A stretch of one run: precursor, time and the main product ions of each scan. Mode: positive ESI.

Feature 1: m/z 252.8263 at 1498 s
40-100%: 217.178, 235.228 | 10-40%: 151.074, 193.034, 195.153, 211.063 | 0-10%: 110.091, 111.067, 123.025, 153.898, 173.185, 179.195, 225.234, 236.228

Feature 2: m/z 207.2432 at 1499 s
40-100%: 94.996, 109.096, 123.073, 137.099, 151.106 | 10-40%: 81.057, 83.102, 97.079, 125.069, 135.054, 165.193 | 0-10%: 110.994, 122.074, 189.141

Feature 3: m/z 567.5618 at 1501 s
40-100%: 283.299, 284.284, 285.260 | 10-40%: 282.228, 286.211, 507.434, 549.526 | 0-10%: 266.238, 405.499, 427.463, 495.547, 531.594, 535.459

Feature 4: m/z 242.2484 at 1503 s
40-100%: 224.265, 225.250 | 10-40%: 125.021 | 0-10%: 88.085, 103.088, 128.121, 129.044, 135.029, 136.173, 140.068, 182.102, 186.152, 212.254

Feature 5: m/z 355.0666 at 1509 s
40-100%: 267.006, 337.291 | 10-40%: 284.981, 295.147, 327.402, 336.295, 338.360 | 0-10%: 103.054, 150.977, 175.099, 183.054, 223.097, 268.971, 319.362

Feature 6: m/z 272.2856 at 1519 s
40-100%: 87.989, 102.118, 103.071, 242.282 | 10-40%: 72.070, 84.063, 89.080, 116.045, 117.068, 130.109, 173.173, 215.264, 235.235, 254.265

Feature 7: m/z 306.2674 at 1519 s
40-100%: 306.267 | 0-10%: 95.872, 203.906, 252.829, 284.827, 287.809, 289.254

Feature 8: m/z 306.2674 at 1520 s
40-100%: 289.207 | 10-40%: 271.284, 288.298 | 0-10%: 109.129, 150.089, 151.028, 165.190, 167.911, 178.127, 189.122, 197.171, 203.077, 236.183, 250.237

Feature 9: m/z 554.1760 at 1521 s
40-100%: 283.274, 536.508, 537.570 | 10-40%: 270.192, 271.237, 272.236, 282.259, 284.275, 369.393, 535.707 | 0-10%: 273.330, 285.260, 449.450, 498.450

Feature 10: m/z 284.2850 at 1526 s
40-100%: 249.252, 267.267 | 10-40%: 248.281, 266.262 | 0-10%: 150.076, 247.306

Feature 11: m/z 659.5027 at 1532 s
40-100%: 321.388, 341.378, 378.316, 518.821, 559.574, 574.351, 599.424, 601.550, 641.502, 642.662 | 10-40%: 334.309, 362.278, 405.224, 571.478

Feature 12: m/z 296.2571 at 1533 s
40-100%: 279.244 | 10-40%: 261.265, 278.251 | 0-10%: 184.141, 243.253

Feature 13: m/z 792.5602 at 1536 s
40-100%: 607.600 | 10-40%: 511.288, 605.668, 606.587 | 0-10%: 593.662, 774.577

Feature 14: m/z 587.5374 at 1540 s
40-100%: 446.754, 531.331, 569.491 | 10-40%: 305.348, 306.380, 455.342, 513.475, 525.122, 527.419, 530.427, 532.239, 541.519, 570.492, 578.709

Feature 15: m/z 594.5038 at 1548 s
40-100%: 346.208 | 10-40%: 184.073, 263.237, 280.263, 282.279, 313.235, 340.005, 344.192, 510.334 | 0-10%: 104.106, 245.226, 248.098, 265.253, 594.501

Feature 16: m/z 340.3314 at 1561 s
40-100%: 309.273, 322.293, 323.303 | 10-40%: 238.131, 266.190, 280.283, 281.313, 294.734 | 0-10%: 81.046, 180.165, 200.228, 248.271, 284.356, 298.233

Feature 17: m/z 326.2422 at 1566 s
40-100%: 326.243 | 0-10%: 268.300, 298.310, 308.294

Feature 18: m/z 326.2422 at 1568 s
40-100%: 268.300, 308.310 | 10-40%: 251.072, 298.368, 309.309 | 0-10%: 88.080, 151.124, 200.076, 234.189, 266.302, 291.304, 318.261

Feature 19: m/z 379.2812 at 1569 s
40-100%: 361.395 | 10-40%: 109.075, 323.353, 343.414, 362.376 | 0-10%: 165.116, 225.178, 257.226, 281.352, 292.755, 305.319, 307.197, 333.268, 371.189

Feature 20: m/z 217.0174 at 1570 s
40-100%: 155.064, 157.125, 173.063, 199.133 | 10-40%: 135.161, 147.130, 157.952, 175.145 | 0-10%: 111.044, 115.042, 119.088, 123.084, 133.091

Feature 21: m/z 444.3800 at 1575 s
40-100%: 311.294

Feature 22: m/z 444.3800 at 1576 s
40-100%: 311.354 | 10-40%: 427.443 | 0-10%: 381.416, 386.447, 399.324, 408.423, 429.066

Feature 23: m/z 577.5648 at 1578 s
40-100%: 282.290, 308.267 | 10-40%: 270.278, 291.267, 296.291, 559.641, 560.635 | 0-10%: 273.254, 517.466, 541.554, 561.426, 568.962

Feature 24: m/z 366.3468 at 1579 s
40-100%: 348.395 | 10-40%: 226.169, 240.240, 268.309, 282.327, 296.257, 324.399 | 0-10%: 99.106, 183.940, 238.165, 278.240, 306.304, 308.266, 331.374

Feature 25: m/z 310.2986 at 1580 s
40-100%: 292.265, 293.308 | 10-40%: 184.220, 208.232, 226.248, 275.341 | 0-10%: 95.105, 151.152, 183.191, 198.210, 212.232, 225.269, 240.277, 274.345

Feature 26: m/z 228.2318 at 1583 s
40-100%: 193.140, 211.135 | 10-40%: 175.159 | 0-10%: 95.110, 109.141, 151.165, 210.165

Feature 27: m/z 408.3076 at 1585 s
40-100%: 221.103, 250.125, 266.124, 362.295 | 10-40%: 220.084, 222.101, 249.147, 363.293 | 0-10%: 248.150, 294.201, 334.253, 348.210, 390.336, 391.327

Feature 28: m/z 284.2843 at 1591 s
40-100%: 249.242, 267.256 | 10-40%: 248.240, 266.258 | 0-10%: 247.227

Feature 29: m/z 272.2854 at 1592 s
40-100%: 88.059, 89.093, 102.988, 104.035, 123.950, 131.108, 160.208, 230.180, 254.229 | 10-40%: 116.104, 121.013, 125.025, 135.036, 215.184

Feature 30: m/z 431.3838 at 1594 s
40-100%: 244.056 | 10-40%: 163.179, 173.063, 191.064, 209.066, 228.131 | 0-10%: 131.034, 149.022, 181.079, 198.129, 226.130, 311.361, 312.276, 321.011

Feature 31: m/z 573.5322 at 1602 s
40-100%: 304.309, 489.380, 555.472, 556.601 | 10-40%: 392.473, 426.395, 488.416, 491.280, 512.297, 513.267, 515.450, 529.532, 530.306, 537.652

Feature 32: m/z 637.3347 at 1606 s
40-100%: 353.188, 581.288, 637.342 | 10-40%: 165.031, 297.125, 525.164, 525.227, 581.219 | 0-10%: 241.062, 337.024, 393.086

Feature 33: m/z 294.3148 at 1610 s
40-100%: 276.165, 277.237 | 10-40%: 259.294 | 0-10%: 137.094, 182.121, 191.190, 210.083, 221.141, 231.191, 238.191, 241.119, 248.111, 249.203, 285.714

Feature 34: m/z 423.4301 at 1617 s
40-100%: 140.022, 405.459 | 0-10%: 141.156, 154.992, 349.403, 359.391, 363.297, 378.299, 387.342

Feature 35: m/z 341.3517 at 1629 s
40-100%: 128.954, 324.986 | 10-40%: 209.078, 234.919, 271.285, 325.984 | 0-10%: 200.049, 211.821, 310.789

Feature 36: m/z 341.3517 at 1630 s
40-100%: 323.261 | 10-40%: 193.165, 253.143, 267.194, 269.147, 271.306, 281.274, 283.320, 306.295, 313.332, 324.290, 325.009, 326.153 | 0-10%: 268.278

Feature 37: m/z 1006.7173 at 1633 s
40-100%: 241.110, 277.195, 291.161, 623.654, 641.598, 645.578, 659.531, 989.942 | 10-40%: 347.259, 365.325, 505.474, 535.479, 545.534, 948.439

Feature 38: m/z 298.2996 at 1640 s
40-100%: 263.272, 281.285 | 10-40%: 280.305 | 0-10%: 261.235

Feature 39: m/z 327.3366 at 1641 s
40-100%: 251.098, 309.372 | 10-40%: 281.201, 310.363 | 0-10%: 123.059, 174.930, 237.280, 253.296, 255.255, 267.212, 271.239, 282.286, 285.267, 291.293

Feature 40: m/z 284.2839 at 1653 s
40-100%: 249.266, 266.286, 267.278 | 10-40%: 248.285 | 0-10%: 150.088, 185.226, 192.176

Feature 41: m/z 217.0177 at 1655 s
40-100%: 157.061, 173.020, 175.093, 199.114 | 10-40%: 119.054, 128.940, 149.075, 155.093, 157.980, 159.023, 161.161, 189.177 | 0-10%: 123.064, 145.924

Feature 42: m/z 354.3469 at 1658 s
40-100%: 102.988, 336.345 | 10-40%: 175.145, 326.366, 337.235 | 0-10%: 111.063, 226.186, 264.247, 291.326, 295.260, 318.385

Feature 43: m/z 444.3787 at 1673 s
40-100%: 128.954, 300.325, 311.295, 325.311, 426.426 | 10-40%: 110.050, 119.063, 133.907, 161.043, 165.166, 201.142, 234.997, 352.733, 368.004

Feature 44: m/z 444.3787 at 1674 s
40-100%: 300.373, 325.353, 426.340, 427.393 | 10-40%: 200.096, 311.303, 318.263, 341.260, 384.328, 386.096, 388.256, 429.098 | 0-10%: 285.258, 359.157

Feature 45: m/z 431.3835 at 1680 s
40-100%: 98.984 | 10-40%: 128.953, 311.294, 312.298, 343.014, 361.023 | 0-10%: 147.066, 149.044, 153.116, 164.919, 206.975, 208.953

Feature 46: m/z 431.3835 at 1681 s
40-100%: 228.122, 244.072 | 10-40%: 163.135, 173.053, 181.147, 198.088, 209.159, 227.087 | 0-10%: 175.069, 191.088, 193.045, 226.107, 320.954, 413.412

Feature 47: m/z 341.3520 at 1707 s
40-100%: 242.267, 269.169, 281.307, 324.302 | 10-40%: 154.978, 181.101, 199.155, 239.298, 278.311, 287.309, 295.281, 299.361, 309.289, 324.959

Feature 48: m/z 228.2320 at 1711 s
40-100%: 175.091, 193.098, 211.183 | 10-40%: 210.182 | 0-10%: 57.067, 83.033, 87.974, 128.058, 151.010, 192.120

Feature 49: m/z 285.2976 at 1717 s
40-100%: 88.037, 102.117, 116.003, 228.190, 268.281 | 10-40%: 73.970, 121.118, 130.136, 144.099, 172.216, 186.156, 214.200, 233.082, 249.272

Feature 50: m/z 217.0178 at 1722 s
40-100%: 154.986, 157.020, 172.988, 199.152 | 10-40%: 111.098, 133.148 | 0-10%: 129.076, 134.958, 161.193

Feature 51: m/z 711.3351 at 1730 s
40-100%: 369.288, 612.819, 639.512, 653.399, 693.446 | 10-40%: 315.262, 379.375, 395.271, 397.341, 544.398, 602.761, 613.672, 651.169, 695.266

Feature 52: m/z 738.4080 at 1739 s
40-100%: 548.329 | 10-40%: 549.493, 720.679, 738.408 | 0-10%: 213.140, 533.503, 653.566, 680.528, 719.905

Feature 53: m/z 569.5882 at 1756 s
40-100%: 284.295, 285.298, 286.301

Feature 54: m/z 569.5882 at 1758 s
40-100%: 284.259, 285.256, 286.239

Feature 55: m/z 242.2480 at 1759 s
40-100%: 225.181 | 10-40%: 88.097, 110.850, 131.075, 134.905, 148.158, 181.987, 184.092, 189.190, 200.246, 206.162, 207.161 | 0-10%: 183.113, 225.863

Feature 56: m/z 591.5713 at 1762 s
40-100%: 306.257, 307.270, 308.250 | 10-40%: 531.619, 573.523, 574.592 | 0-10%: 184.096, 474.538, 507.156, 533.500, 545.485

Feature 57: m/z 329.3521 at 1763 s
40-100%: 270.312, 312.323, 313.288 | 10-40%: 169.162, 195.142, 245.003, 253.076, 254.867, 271.271, 284.882, 303.174 | 0-10%: 141.005, 225.205, 227.183

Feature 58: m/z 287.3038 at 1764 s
40-100%: 215.154, 269.326 | 10-40%: 88.019, 100.058, 138.003, 143.136, 146.941, 158.186, 162.968, 168.993, 189.110, 203.200, 241.281, 268.316

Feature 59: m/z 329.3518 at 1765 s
40-100%: 98.984 | 10-40%: 128.953, 137.058, 164.921, 174.993, 175.077, 183.062, 186.912, 195.036, 197.078, 226.886, 255.121, 301.329 | 0-10%: 311.267

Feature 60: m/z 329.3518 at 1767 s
40-100%: 251.072, 253.067, 311.383 | 10-40%: 189.218, 197.121, 255.213, 312.380 | 0-10%: 137.037, 169.026, 175.039, 177.024, 209.113, 228.186, 230.163

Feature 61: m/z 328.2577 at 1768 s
40-100%: 310.296 | 10-40%: 252.955, 311.288 | 0-10%: 175.085, 177.052, 228.185, 251.935, 266.218, 267.315, 268.222, 270.178, 283.168, 286.248, 293.176

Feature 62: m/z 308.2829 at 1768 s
40-100%: 273.258, 291.267 | 10-40%: 116.074, 118.899, 160.146, 164.919, 176.798, 290.177

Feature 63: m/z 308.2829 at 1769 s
40-100%: 291.304 | 10-40%: 273.263, 290.316 | 0-10%: 81.015, 95.107, 163.211, 170.157, 203.234, 238.293, 247.303, 248.187, 249.296, 255.281, 293.262

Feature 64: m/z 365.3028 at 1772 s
40-100%: 347.374 | 10-40%: 109.104, 305.286, 348.406 | 0-10%: 111.086, 123.119, 125.054, 137.130, 151.199, 295.282, 297.245, 307.361, 309.355, 313.218

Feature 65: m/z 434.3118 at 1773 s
40-100%: 385.070, 416.396, 417.275 | 10-40%: 236.953, 321.123, 328.251, 376.343 | 0-10%: 128.862, 296.272, 322.948, 344.989, 350.084, 389.462, 391.130

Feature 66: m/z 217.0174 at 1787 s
40-100%: 155.050, 157.093, 173.040, 199.063 | 10-40%: 133.037, 161.181 | 0-10%: 95.110, 101.002, 163.013

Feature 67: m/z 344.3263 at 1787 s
40-100%: 201.127 | 10-40%: 128.954, 262.979 | 0-10%: 91.029, 189.852, 197.222, 311.086

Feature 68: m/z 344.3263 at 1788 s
40-100%: 201.105, 326.343, 327.227 | 10-40%: 121.004, 191.178, 192.184, 205.196, 259.071, 284.116, 285.012, 287.274, 299.255, 308.663, 316.274

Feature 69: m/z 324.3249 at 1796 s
40-100%: 306.270, 307.286 | 10-40%: 149.062, 237.113, 265.278, 279.252, 288.187, 289.284 | 0-10%: 109.135, 212.123, 226.101, 233.292, 254.216, 264.125

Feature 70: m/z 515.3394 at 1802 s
40-100%: 403.202, 441.255, 459.266 | 10-40%: 128.953, 347.140, 385.194 | 0-10%: 107.106, 140.170, 164.826, 164.919, 206.976, 230.226, 400.353, 496.995

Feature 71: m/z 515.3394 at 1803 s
40-100%: 459.340 | 10-40%: 441.407, 497.539 | 0-10%: 417.392, 430.118, 498.591

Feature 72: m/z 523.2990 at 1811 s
40-100%: 325.162, 401.195 | 10-40%: 116.927, 221.033 | 0-10%: 193.080, 309.169, 505.323

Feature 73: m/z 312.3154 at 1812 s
40-100%: 277.256, 295.265 | 10-40%: 294.245 | 0-10%: 275.253, 276.258

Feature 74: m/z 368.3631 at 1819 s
40-100%: 350.369 | 10-40%: 282.352, 295.307, 326.371, 333.379, 351.360 | 0-10%: 181.086, 267.316, 284.085, 290.348, 294.154, 308.292, 319.358, 324.266

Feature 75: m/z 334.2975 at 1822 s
40-100%: 299.355, 317.325 | 10-40%: 135.028, 252.146, 316.269 | 0-10%: 111.033, 163.055, 179.208, 187.185, 217.160, 224.154, 238.199, 250.274, 298.195

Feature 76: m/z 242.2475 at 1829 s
40-100%: 207.138, 224.167, 225.257 | 10-40%: 112.992, 128.123, 144.178, 182.068, 185.078, 188.109, 200.147, 225.863 | 0-10%: 89.023, 172.063, 222.094

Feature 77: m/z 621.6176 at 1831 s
40-100%: 310.297, 311.321, 312.315 | 0-10%: 294.251, 603.580

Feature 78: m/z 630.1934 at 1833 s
40-100%: 371.196, 372.146, 373.294, 447.073, 611.833, 612.567, 613.500 | 10-40%: 345.344, 354.973, 445.300, 467.352, 525.227, 570.560, 594.864

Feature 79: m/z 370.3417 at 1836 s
40-100%: 195.036 | 10-40%: 116.968, 352.357 | 0-10%: 268.950, 310.997, 312.326, 329.007

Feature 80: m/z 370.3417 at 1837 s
40-100%: 352.409, 353.338 | 10-40%: 329.154, 355.126 | 0-10%: 195.063, 285.309, 286.004, 311.154, 314.320, 354.337, 362.315

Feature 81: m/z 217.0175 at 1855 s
40-100%: 154.976, 157.084, 173.118, 199.112 | 10-40%: 135.162, 161.177, 175.173 | 0-10%: 115.045, 117.059, 129.030, 133.117, 147.112, 173.875, 175.979

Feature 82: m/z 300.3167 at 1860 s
40-100%: 282.247, 283.251 | 10-40%: 264.225 | 0-10%: 73.096, 131.950, 161.138, 212.213, 240.276, 254.283, 259.110, 265.288, 285.276

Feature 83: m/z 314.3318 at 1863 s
40-100%: 296.342, 297.276 | 10-40%: 109.107, 111.005, 145.013, 165.109, 183.933, 255.059, 269.259 | 0-10%: 130.102, 197.982, 229.133, 254.268, 279.164

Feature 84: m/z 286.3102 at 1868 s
40-100%: 268.271, 269.278 | 10-40%: 104.969, 164.081, 202.241, 251.260 | 0-10%: 139.003, 177.085, 186.173, 213.169, 228.171, 236.210, 240.055, 250.110

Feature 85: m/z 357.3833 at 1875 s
40-100%: 128.954, 231.173, 287.008 | 10-40%: 97.101, 140.168, 167.847, 190.132, 208.863, 229.743, 268.993, 327.068, 329.032

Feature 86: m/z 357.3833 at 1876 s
40-100%: 231.119, 339.245 | 10-40%: 111.001, 115.041, 149.010, 193.142, 227.077, 245.228, 261.236, 272.161, 283.284, 297.156, 298.173, 327.192

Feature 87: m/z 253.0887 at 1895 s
40-100%: 193.005, 211.054, 235.128 | 10-40%: 59.060, 125.148, 138.126, 155.167, 168.978, 174.981, 195.096, 196.188, 218.191 | 0-10%: 151.086, 236.270

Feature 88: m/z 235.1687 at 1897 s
40-100%: 193.004, 217.226 | 10-40%: 123.120, 137.044 | 0-10%: 85.067, 95.129, 112.959, 125.032, 157.022, 159.185, 161.936, 178.029, 218.110

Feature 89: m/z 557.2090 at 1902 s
40-100%: 540.109 | 10-40%: 183.111, 340.085 | 0-10%: 472.320, 538.675

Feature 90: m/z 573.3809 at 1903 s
40-100%: 555.604, 556.450 | 10-40%: 266.956, 379.289, 438.266, 452.514, 488.143, 497.375, 513.269, 514.805, 515.452, 529.331, 537.538, 554.572

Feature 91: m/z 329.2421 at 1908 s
40-100%: 250.980, 253.078, 255.170, 311.292 | 10-40%: 177.188, 207.115, 208.990, 231.146, 257.205, 269.202, 298.353, 301.261, 310.332, 312.303

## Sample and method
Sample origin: Homo sapiens
Instrument: LTQ Orbitrap Velos
Sample: treatment: mock infection; time: 24 hours; method: lipidomics, positive mode; material: Calu-3 2B4 cells
Study: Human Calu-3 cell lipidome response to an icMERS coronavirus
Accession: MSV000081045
